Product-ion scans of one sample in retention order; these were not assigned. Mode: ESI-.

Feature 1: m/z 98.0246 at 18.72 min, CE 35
|idx|m/z|intensidad|
|:-:|:-:|:-:|
|1|60.485|82|
|2|75.516|100|
|3|85.936|85|
|4|87.765|90|

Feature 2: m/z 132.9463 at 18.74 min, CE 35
|idx|m/z|intensidad|
|:-:|:-:|:-:|
|1|53.048|14|
|2|53.257|13|
|3|53.826|14|
|4|55.664|14|
|5|57.569|14|
|6|59.013|100|
|7|66.816|15|
|8|68.806|15|
|9|71.013|18|
|10|71.442|18|
|11|75.356|14|

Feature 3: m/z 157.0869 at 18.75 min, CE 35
|idx|m/z|intensidad|
|:-:|:-:|:-:|
|1|59.014|100|

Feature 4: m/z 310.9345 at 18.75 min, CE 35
|idx|m/z|intensidad|
|:-:|:-:|:-:|
|1|59.013|100|
|2|67.030|35|
|3|74.954|32|
|4|75.895|34|
|5|97.020|34|
|6|183.011|44|
|7|245.933|37|

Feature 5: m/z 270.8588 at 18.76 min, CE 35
|idx|m/z|intensidad|
|:-:|:-:|:-:|
|1|59.013|100|
|2|59.910|69|
|3|100.002|73|
|4|100.880|72|
|5|167.051|79|
|6|247.849|84|
|7|263.857|84|

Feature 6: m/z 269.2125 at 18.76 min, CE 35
|idx|m/z|intensidad|
|:-:|:-:|:-:|
|1|60.077|58|
|2|63.028|53|
|3|72.898|48|
|4|149.991|59|
|5|149.997|81|
|6|269.212|100|

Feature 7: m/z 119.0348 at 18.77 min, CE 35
|idx|m/z|intensidad|
|:-:|:-:|:-:|
|1|59.014|100|

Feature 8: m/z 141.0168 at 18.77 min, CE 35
|idx|m/z|intensidad|
|:-:|:-:|:-:|
|1|59.014|100|
|2|78.918|1|

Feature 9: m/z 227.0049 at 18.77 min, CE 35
|idx|m/z|intensidad|
|:-:|:-:|:-:|
|1|59.014|100|
|2|148.973|11|
|3|166.983|26|
|4|198.963|4|

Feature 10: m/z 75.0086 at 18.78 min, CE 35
|idx|m/z|intensidad|
|:-:|:-:|:-:|
|1|53.513|50|
|2|53.703|42|
|3|63.138|50|
|4|66.400|56|
|5|73.237|48|
|6|75.008|100|

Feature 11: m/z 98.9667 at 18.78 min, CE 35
|idx|m/z|intensidad|
|:-:|:-:|:-:|
|1|55.752|31|
|2|59.013|55|
|3|59.474|28|
|4|60.993|100|
|5|63.432|31|
|6|63.434|34|
|7|84.446|31|

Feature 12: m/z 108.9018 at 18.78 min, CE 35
|idx|m/z|intensidad|
|:-:|:-:|:-:|
|1|56.436|88|
|2|58.121|100|
|3|59.557|81|
|4|69.558|91|
|5|73.111|87|
|6|81.732|80|
|7|90.318|81|
|8|100.014|100|
|9|103.624|94|

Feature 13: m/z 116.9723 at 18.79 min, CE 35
|idx|m/z|intensidad|
|:-:|:-:|:-:|
|1|59.013|100|
|2|72.990|63|
|3|73.029|72|
|4|109.987|47|
|5|111.132|46|

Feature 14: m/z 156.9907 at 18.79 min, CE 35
|idx|m/z|intensidad|
|:-:|:-:|:-:|
|1|59.014|100|

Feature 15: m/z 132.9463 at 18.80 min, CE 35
|idx|m/z|intensidad|
|:-:|:-:|:-:|
|1|55.084|19|
|2|59.013|100|
|3|59.721|18|
|4|59.859|18|
|5|60.415|18|
|6|65.965|19|
|7|95.183|21|
|8|101.830|18|

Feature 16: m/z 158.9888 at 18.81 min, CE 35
|idx|m/z|intensidad|
|:-:|:-:|:-:|
|1|58.075|2|
|2|59.014|100|
|3|60.017|3|
|4|60.993|2|
|5|61.018|7|
|6|79.962|2|
|7|91.107|2|

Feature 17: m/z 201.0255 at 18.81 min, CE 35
|idx|m/z|intensidad|
|:-:|:-:|:-:|
|1|54.967|13|
|2|59.014|100|
|3|79.001|12|
|4|97.957|14|

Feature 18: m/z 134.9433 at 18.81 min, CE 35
|idx|m/z|intensidad|
|:-:|:-:|:-:|
|1|59.013|100|
|2|99.925|63|
|3|107.036|74|

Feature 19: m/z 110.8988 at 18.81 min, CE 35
|idx|m/z|intensidad|
|:-:|:-:|:-:|
|1|66.352|100|
|2|89.474|94|
|3|104.904|100|
|4|105.456|94|

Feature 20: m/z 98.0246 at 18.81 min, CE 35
|idx|m/z|intensidad|
|:-:|:-:|:-:|
|1|58.002|81|
|2|66.978|89|
|3|77.047|88|
|4|80.110|100|

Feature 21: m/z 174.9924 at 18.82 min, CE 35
|idx|m/z|intensidad|
|:-:|:-:|:-:|
|1|59.013|100|
|2|137.916|19|
|3|140.038|18|
|4|166.938|19|

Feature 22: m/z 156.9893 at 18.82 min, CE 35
|idx|m/z|intensidad|
|:-:|:-:|:-:|
|1|59.014|100|

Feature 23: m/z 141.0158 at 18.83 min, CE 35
|idx|m/z|intensidad|
|:-:|:-:|:-:|
|1|59.014|100|

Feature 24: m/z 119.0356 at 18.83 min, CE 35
|idx|m/z|intensidad|
|:-:|:-:|:-:|
|1|59.014|100|

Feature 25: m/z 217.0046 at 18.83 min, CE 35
|idx|m/z|intensidad|
|:-:|:-:|:-:|
|1|53.130|5|
|2|53.141|5|
|3|59.013|100|
|4|60.598|6|
|5|63.245|5|
|6|68.032|6|
|7|68.783|5|
|8|100.541|6|
|9|174.992|26|

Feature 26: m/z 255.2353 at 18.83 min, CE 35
|idx|m/z|intensidad|
|:-:|:-:|:-:|
|1|59.014|100|
|2|60.017|3|
|3|108.075|3|
|4|255.233|66|

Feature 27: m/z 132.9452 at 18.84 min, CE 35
|idx|m/z|intensidad|
|:-:|:-:|:-:|
|1|51.304|12|
|2|53.592|10|
|3|59.014|100|
|4|59.393|11|
|5|93.164|12|
|6|108.866|10|

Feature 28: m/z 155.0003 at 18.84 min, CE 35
|idx|m/z|intensidad|
|:-:|:-:|:-:|
|1|59.014|100|
|2|76.970|2|
|3|94.980|1|

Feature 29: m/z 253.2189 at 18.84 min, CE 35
|idx|m/z|intensidad|
|:-:|:-:|:-:|
|1|55.087|9|
|2|59.013|10|
|3|106.847|8|
|4|125.035|8|
|5|160.084|8|
|6|194.132|8|
|7|253.217|100|

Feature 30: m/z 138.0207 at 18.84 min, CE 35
|idx|m/z|intensidad|
|:-:|:-:|:-:|
|1|52.436|9|
|2|71.793|10|
|3|72.889|9|
|4|108.021|61|
|5|110.765|8|
|6|138.019|100|

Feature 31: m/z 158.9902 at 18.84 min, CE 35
|idx|m/z|intensidad|
|:-:|:-:|:-:|
|1|59.014|100|
|2|60.017|2|
|3|61.018|6|
|4|102.140|2|
|5|134.925|2|

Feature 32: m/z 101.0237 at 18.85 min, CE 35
|idx|m/z|intensidad|
|:-:|:-:|:-:|
|1|51.388|100|
|2|58.184|81|
|3|58.700|73|
|4|61.904|88|
|5|62.429|70|
|6|63.426|97|
|7|67.194|84|
|8|68.519|87|
|9|93.305|75|
|10|93.768|79|
|11|94.789|78|
|12|97.844|77|

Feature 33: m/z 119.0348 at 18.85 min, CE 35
|idx|m/z|intensidad|
|:-:|:-:|:-:|
|1|59.014|100|

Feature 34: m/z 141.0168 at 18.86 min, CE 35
|idx|m/z|intensidad|
|:-:|:-:|:-:|
|1|59.014|100|

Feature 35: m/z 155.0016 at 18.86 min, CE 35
|idx|m/z|intensidad|
|:-:|:-:|:-:|
|1|59.014|100|
|2|76.969|2|

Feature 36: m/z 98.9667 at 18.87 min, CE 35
|idx|m/z|intensidad|
|:-:|:-:|:-:|
|1|52.080|17|
|2|60.993|100|
|3|63.014|18|
|4|69.059|17|
|5|69.912|21|
|6|73.904|19|
|7|89.038|20|

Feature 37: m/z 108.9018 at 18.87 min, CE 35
|idx|m/z|intensidad|
|:-:|:-:|:-:|
|1|72.690|100|
|2|96.683|78|

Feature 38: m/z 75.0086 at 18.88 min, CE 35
|idx|m/z|intensidad|
|:-:|:-:|:-:|
|1|50.681|44|
|2|53.931|35|
|3|56.922|37|
|4|58.057|39|
|5|67.401|51|
|6|69.470|37|
|7|72.594|41|
|8|75.008|100|

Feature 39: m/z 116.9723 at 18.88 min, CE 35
|idx|m/z|intensidad|
|:-:|:-:|:-:|
|1|59.013|100|
|2|72.910|35|
|3|73.029|33|
|4|75.008|46|

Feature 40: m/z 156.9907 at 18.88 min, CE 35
|idx|m/z|intensidad|
|:-:|:-:|:-:|
|1|59.014|100|

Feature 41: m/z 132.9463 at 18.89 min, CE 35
|idx|m/z|intensidad|
|:-:|:-:|:-:|
|1|50.861|19|
|2|59.014|100|
|3|63.141|17|
|4|67.288|19|
|5|76.012|17|
|6|88.710|19|
|7|93.091|17|
|8|95.534|18|
|9|103.173|19|

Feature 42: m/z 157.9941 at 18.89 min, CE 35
|idx|m/z|intensidad|
|:-:|:-:|:-:|
|1|59.014|100|
|2|60.017|29|
|3|99.035|2|
|4|116.085|2|

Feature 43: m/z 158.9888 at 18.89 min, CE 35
|idx|m/z|intensidad|
|:-:|:-:|:-:|
|1|59.014|100|
|2|60.017|3|
|3|61.018|6|
|4|62.063|2|
|5|70.993|2|
|6|84.973|2|
|7|88.911|2|
|8|154.029|2|

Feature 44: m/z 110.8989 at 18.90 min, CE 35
|idx|m/z|intensidad|
|:-:|:-:|:-:|
|1|58.934|100|
|2|64.365|95|
|3|69.378|99|
|4|81.255|99|

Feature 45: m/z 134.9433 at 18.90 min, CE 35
|idx|m/z|intensidad|
|:-:|:-:|:-:|
|1|59.013|100|
|2|121.901|57|

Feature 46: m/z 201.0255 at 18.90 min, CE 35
|idx|m/z|intensidad|
|:-:|:-:|:-:|
|1|59.014|100|
|2|85.884|18|
|3|88.982|16|
|4|94.895|13|
|5|138.038|16|
|6|152.141|17|
|7|180.184|14|

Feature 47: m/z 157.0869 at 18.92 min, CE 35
|idx|m/z|intensidad|
|:-:|:-:|:-:|
|1|59.014|100|

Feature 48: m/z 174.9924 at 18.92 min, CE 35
|idx|m/z|intensidad|
|:-:|:-:|:-:|
|1|52.603|20|
|2|56.571|19|
|3|59.014|100|
|4|63.204|19|
|5|67.264|20|
|6|68.392|18|
|7|71.259|19|
|8|78.270|17|
|9|80.318|18|
|10|86.765|21|
|11|93.413|17|
|12|95.884|17|
|13|97.749|21|
|14|112.777|24|
|15|115.675|20|
|16|121.270|21|
|17|132.981|22|

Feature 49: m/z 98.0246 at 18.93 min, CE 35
|idx|m/z|intensidad|
|:-:|:-:|:-:|
|1|51.346|71|
|2|55.146|64|
|3|59.859|70|
|4|63.738|67|
|5|65.383|60|
|6|66.054|70|
|7|70.160|82|
|8|93.521|61|
|9|98.024|100|

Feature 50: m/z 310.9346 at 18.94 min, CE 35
|idx|m/z|intensidad|
|:-:|:-:|:-:|
|1|59.013|100|
|2|62.028|35|
|3|91.096|36|
|4|98.007|37|
|5|155.856|38|
|6|223.965|42|
|7|288.075|35|
|8|293.207|36|

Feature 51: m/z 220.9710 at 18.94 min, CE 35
|idx|m/z|intensidad|
|:-:|:-:|:-:|
|1|56.040|48|
|2|59.013|100|
|3|64.086|51|
|4|149.981|71|
|5|149.987|74|
|6|150.000|77|
|7|150.006|67|
|8|150.012|71|
|9|150.018|61|
|10|167.050|52|
|11|197.089|53|
|12|207.794|54|

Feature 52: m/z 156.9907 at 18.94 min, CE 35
|idx|m/z|intensidad|
|:-:|:-:|:-:|
|1|59.014|100|

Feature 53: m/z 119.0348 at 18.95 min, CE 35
|idx|m/z|intensidad|
|:-:|:-:|:-:|
|1|59.014|100|

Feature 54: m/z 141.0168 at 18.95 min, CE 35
|idx|m/z|intensidad|
|:-:|:-:|:-:|
|1|59.014|100|
|2|74.695|1|
|3|78.918|2|
|4|119.344|1|

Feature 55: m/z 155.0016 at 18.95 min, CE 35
|idx|m/z|intensidad|
|:-:|:-:|:-:|
|1|59.014|100|
|2|76.970|2|

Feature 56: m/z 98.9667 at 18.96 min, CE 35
|idx|m/z|intensidad|
|:-:|:-:|:-:|
|1|53.385|26|
|2|56.275|27|
|3|59.013|37|
|4|59.718|26|
|5|60.993|100|
|6|77.769|28|
|7|83.301|24|

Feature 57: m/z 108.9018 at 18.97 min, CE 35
|idx|m/z|intensidad|
|:-:|:-:|:-:|
|1|51.368|90|
|2|54.160|77|
|3|59.466|79|
|4|60.768|100|
|5|62.338|90|
|6|66.598|89|
|7|69.345|97|

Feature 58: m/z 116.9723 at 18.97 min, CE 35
|idx|m/z|intensidad|
|:-:|:-:|:-:|
|1|59.013|100|
|2|73.029|43|
|3|95.992|31|
|4|99.926|40|

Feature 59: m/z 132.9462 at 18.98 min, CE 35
|idx|m/z|intensidad|
|:-:|:-:|:-:|
|1|54.763|16|
|2|59.014|100|
|3|62.865|15|
|4|63.523|16|
|5|73.998|14|
|6|75.447|14|
|7|92.826|15|
|8|103.464|14|
|9|104.995|16|

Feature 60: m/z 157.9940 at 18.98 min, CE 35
|idx|m/z|intensidad|
|:-:|:-:|:-:|
|1|59.014|100|
|2|60.017|33|
|3|91.946|2|
|4|114.938|2|
|5|157.997|2|

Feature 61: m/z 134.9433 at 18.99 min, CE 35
|idx|m/z|intensidad|
|:-:|:-:|:-:|
|1|58.297|39|
|2|59.013|100|
|3|59.431|38|
|4|63.236|35|
|5|63.418|35|
|6|64.739|35|
|7|65.388|36|
|8|69.071|35|
|9|84.468|37|
|10|85.520|37|
|11|109.338|39|

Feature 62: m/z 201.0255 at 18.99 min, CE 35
|idx|m/z|intensidad|
|:-:|:-:|:-:|
|1|57.835|15|
|2|59.014|100|
|3|63.015|13|
|4|70.792|13|
|5|87.663|15|
|6|107.190|16|
|7|111.880|16|
|8|155.580|20|

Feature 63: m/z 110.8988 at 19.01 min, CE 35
|idx|m/z|intensidad|
|:-:|:-:|:-:|
|1|54.445|95|
|2|89.208|96|
|3|93.148|82|
|4|94.585|100|

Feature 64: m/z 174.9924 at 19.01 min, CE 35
|idx|m/z|intensidad|
|:-:|:-:|:-:|
|1|52.361|19|
|2|59.014|100|
|3|63.001|21|
|4|64.744|20|
|5|104.417|17|
|6|142.769|20|
|7|147.363|21|
|8|147.626|20|

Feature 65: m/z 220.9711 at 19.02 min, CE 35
|idx|m/z|intensidad|
|:-:|:-:|:-:|
|1|59.013|100|
|2|119.074|60|
|3|166.983|62|
|4|170.095|62|

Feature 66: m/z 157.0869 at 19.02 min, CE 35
|idx|m/z|intensidad|
|:-:|:-:|:-:|
|1|59.014|100|

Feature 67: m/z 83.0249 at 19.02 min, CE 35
|idx|m/z|intensidad|
|:-:|:-:|:-:|
|1|76.362|60|
|2|83.025|100|

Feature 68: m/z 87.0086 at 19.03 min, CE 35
|idx|m/z|intensidad|
|:-:|:-:|:-:|
|1|59.864|76|
|2|60.731|91|
|3|66.332|81|
|4|67.000|100|
|5|69.680|80|
|6|71.252|76|
|7|75.953|80|
|8|82.984|80|
|9|84.750|76|

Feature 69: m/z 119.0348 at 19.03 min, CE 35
|idx|m/z|intensidad|
|:-:|:-:|:-:|
|1|59.014|100|

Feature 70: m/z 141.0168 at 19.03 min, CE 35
|idx|m/z|intensidad|
|:-:|:-:|:-:|
|1|59.014|100|
|2|78.918|1|
|3|92.882|1|

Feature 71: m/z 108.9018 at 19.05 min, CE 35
|idx|m/z|intensidad|
|:-:|:-:|:-:|
|1|51.366|95|
|2|60.701|84|
|3|72.818|100|
|4|82.029|98|
|5|88.608|84|

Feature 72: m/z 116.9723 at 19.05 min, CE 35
|idx|m/z|intensidad|
|:-:|:-:|:-:|
|1|59.013|100|
|2|73.029|51|
|3|99.126|30|
|4|107.140|28|

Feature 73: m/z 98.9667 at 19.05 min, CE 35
|idx|m/z|intensidad|
|:-:|:-:|:-:|
|1|59.013|48|
|2|60.993|100|
|3|61.011|27|
|4|85.999|23|

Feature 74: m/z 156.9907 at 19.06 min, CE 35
|idx|m/z|intensidad|
|:-:|:-:|:-:|
|1|59.014|100|

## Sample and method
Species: Vibrio cholerae
Mass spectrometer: Thermo Fusion Orbitrap
Sample: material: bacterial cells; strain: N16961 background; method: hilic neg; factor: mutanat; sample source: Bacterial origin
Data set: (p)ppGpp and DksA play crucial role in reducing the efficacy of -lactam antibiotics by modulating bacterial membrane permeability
